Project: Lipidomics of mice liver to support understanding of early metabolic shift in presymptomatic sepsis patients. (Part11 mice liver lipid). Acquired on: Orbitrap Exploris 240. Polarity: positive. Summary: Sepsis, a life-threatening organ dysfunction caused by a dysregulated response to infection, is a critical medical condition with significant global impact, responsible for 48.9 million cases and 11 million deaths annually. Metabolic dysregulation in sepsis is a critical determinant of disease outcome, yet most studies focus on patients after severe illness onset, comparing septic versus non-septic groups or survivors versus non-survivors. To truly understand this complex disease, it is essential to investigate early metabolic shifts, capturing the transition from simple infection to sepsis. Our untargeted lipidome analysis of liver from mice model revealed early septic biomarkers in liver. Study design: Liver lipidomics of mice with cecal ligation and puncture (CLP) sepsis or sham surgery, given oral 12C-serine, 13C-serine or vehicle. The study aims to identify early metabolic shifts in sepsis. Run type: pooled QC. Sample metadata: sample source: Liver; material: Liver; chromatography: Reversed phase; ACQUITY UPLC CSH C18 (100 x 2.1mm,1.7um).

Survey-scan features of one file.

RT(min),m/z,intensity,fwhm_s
7.37,817.559,6.5e5,5
7.37,873.546,4.1e5,4
7.38,628.195,6.9e5,11
7.38,870.458,4.7e5,4
7.38,223.064,4.1e5,6
7.39,986.222,7.7e5,5
7.39,938.532,5.1e5,4
7.39,889.526,4.9e5,4
7.41,807.070,4.1e5,5
7.42,878.287,4.0e5,5
7.42,808.742,3.3e5,5
7.42,526.431,3.3e5,5
7.43,898.552,5.1e5,6
7.43,1063.219,4.0e5,3
7.44,300.145,4.9e5,8
7.44,915.540,3.6e5,4
7.45,873.160,4.0e6,5
7.45,858.183,3.6e6,5
7.45,355.070,5.4e5,5
7.45,907.314,4.6e5,5
7.46,857.185,4.1e6,6
7.46,705.591,3.8e6,7
7.46,846.541,3.3e6,9
7.46,834.218,9.2e5,5
7.46,893.258,6.0e5,3
7.48,687.218,3.6e6,10
7.48,788.234,1.8e6,6
7.48,866.235,1.7e6,5
7.48,865.231,1.6e6,5
7.48,789.233,1.5e6,4
7.48,864.229,1.5e6,6
7.48,809.688,1.1e6,6
7.48,801.163,7.6e5,5
7.48,536.504,6.8e5,4
7.48,423.769,6.0e5,4
7.48,202.399,4.3e5,3
7.48,297.082,4.0e5,8
7.49,879.244,2.4e6,6
7.49,878.243,2.3e6,7
7.49,840.199,1.6e6,5
7.49,822.185,8.3e5,6
7.50,688.216,2.8e6,8
7.50,766.563,2.2e6,8
7.50,848.544,1.3e6,7
7.50,202.149,6.6e5,6
7.51,815.553,1.7e6,8
7.51,798.531,1.7e6,4
7.52,880.590,3.4e6,7
7.52,1173.845,1.3e6,3
7.53,700.574,1.7e6,5
7.54,1190.823,1.1e6,3
7.55,843.522,1.3e6,5
7.55,399.264,1.1e6,9
7.57,1157.829,2.4e6,8
7.57,831.656,2.2e6,9
7.57,227.449,1.5e6,7
7.58,1148.336,5.2e6,8
7.59,777.539,4.5e6,10
7.59,835.604,4.3e6,12
7.59,842.521,3.0e6,12
7.61,398.762,2.3e6,10
7.61,227.452,9.5e5,6
7.62,745.195,5.2e6,9
7.62,1156.321,3.4e6,8
7.62,770.564,2.4e6,11
7.62,803.249,2.0e6,6
7.62,1160.837,1.2e6,5
7.63,1159.337,2.6e6,9
7.64,1158.330,1.3e6,3
7.64,1190.322,1.1e6,7
7.65,802.243,2.3e6,5
7.65,811.539,2.1e6,7
7.65,758.222,1.5e6,6
7.65,808.259,1.4e6,6
7.65,690.509,1.2e6,6
7.66,1182.332,2.3e6,6
7.66,820.276,2.2e6,9
7.66,1172.338,8.8e5,5
7.67,781.055,2.5e6,9
7.67,745.259,2.1e6,8
7.67,848.542,2.1e6,7
7.67,1183.833,1.4e6,5
7.67,725.166,1.2e6,2
7.67,712.206,4.2e5,3
7.68,819.282,2.5e6,8
7.68,797.161,2.1e6,5
7.68,781.187,1.8e6,7
7.68,910.510,1.1e6,5
7.68,914.528,9.9e5,5
7.68,748.261,5.3e5,4
7.69,1195.837,1.1e6,4
7.69,865.530,7.3e5,8
7.70,783.069,7.2e5,5
7.70,832.297,5.8e5,5
7.71,794.061,8.1e5,11
7.71,791.056,7.5e5,5
7.71,1001.269,6.3e5,7
7.71,805.554,5.6e5,14
7.72,1000.270,5.9e5,5
7.72,360.363,5.7e5,15
7.72,907.317,3.8e5,4
7.72,704.518,3.6e5,5
7.74,1195.336,3.7e5,7
7.76,714.250,6.3e5,9
7.76,411.770,5.3e5,12
7.76,1208.845,5.3e5,7
7.76,866.528,4.7e5,6
7.77,731.263,2.0e6,5
7.77,874.556,1.1e6,12
7.77,788.544,1.0e6,7
7.77,940.545,7.4e5,10
7.77,1074.284,6.1e5,10
7.77,892.543,6.0e5,12
7.77,968.541,5.6e5,10
7.77,715.253,4.8e5,6
7.77,936.525,4.8e5,6
7.78,831.567,7.0e5,5
7.78,821.637,3.5e5,6
7.79,686.219,3.0e6,12
7.79,868.539,1.4e6,11
7.79,742.281,1.1e6,9
7.79,842.567,1.0e6,8
7.79,895.277,7.6e5,8
7.79,803.556,7.2e5,7
7.79,891.544,6.5e5,10
7.79,816.592,5.2e5,9
7.79,864.525,5.0e5,14
7.79,716.249,4.3e5,7
7.80,807.067,9.1e5,10
7.80,717.589,7.9e5,10
7.80,819.196,6.1e5,7
7.80,858.545,5.2e5,7
7.80,412.272,4.7e5,7
7.81,880.261,3.0e6,9
7.81,782.030,9.1e5,9
7.81,857.186,6.5e5,8
7.81,789.598,5.7e5,9
7.81,1151.287,4.0e5,5
7.81,1221.858,3.9e5,4
7.82,882.259,1.8e6,10
7.82,593.159,1.7e6,7
7.82,837.201,1.0e6,9
7.82,912.200,8.2e5,9
7.82,830.566,7.7e5,14
7.82,759.999,6.4e5,7
7.82,873.162,5.8e5,9
7.82,843.571,5.4e5,11
7.82,1173.317,5.4e5,5
7.82,872.553,4.2e5,8
7.82,911.213,4.1e5,7
7.82,985.234,3.6e5,6
7.83,908.294,2.0e6,7
7.83,816.552,1.1e6,8
7.83,894.276,9.6e5,11
7.83,836.196,8.9e5,8
7.83,817.195,7.9e5,4
7.83,856.584,7.1e5,9
7.83,988.215,5.7e5,9
7.83,721.161,4.7e5,8
7.83,304.300,4.5e5,6
7.83,793.019,4.4e5,7
7.84,1480.039,4.4e6,7
7.84,778.473,1.4e6,8
7.84,818.193,9.1e5,7
7.84,913.196,8.4e5,8
7.84,824.472,7.7e5,8
7.84,599.505,5.8e5,7
7.86,823.545,3.1e6,10
7.86,788.597,2.7e6,10
7.86,784.708,1.2e6,10
7.86,813.610,1.0e6,10
7.86,838.196,7.4e5,10
7.86,869.540,5.1e5,14
7.87,795.573,8.3e5,10
7.87,740.591,7.0e5,3
7.87,859.183,5.2e5,10
7.87,857.674,4.8e5,11
7.87,463.131,3.3e5,14
7.88,881.260,2.1e6,10
7.88,986.221,7.6e5,11
7.88,842.636,3.9e5,5
7.89,716.523,8.9e5,10
7.89,875.559,3.5e5,3
7.90,720.553,2.4e6,7
7.90,224.128,1.1e6,18
7.90,846.458,6.3e5,10
7.90,794.568,5.2e5,14
7.90,1046.202,3.6e5,3
7.90,1044.204,3.6e5,3
7.91,371.240,4.9e5,9
7.92,554.175,4.0e5,14
7.95,760.201,2.3e6,16
7.95,792.590,2.3e6,12
7.98,893.227,3.2e6,8
7.98,1167.134,1.6e6,9
7.99,986.329,3.6e6,9
7.99,360.029,2.2e6,10
7.99,281.051,2.2e6,7
7.99,880.280,1.6e6,5
7.99,1222.198,1.4e6,6
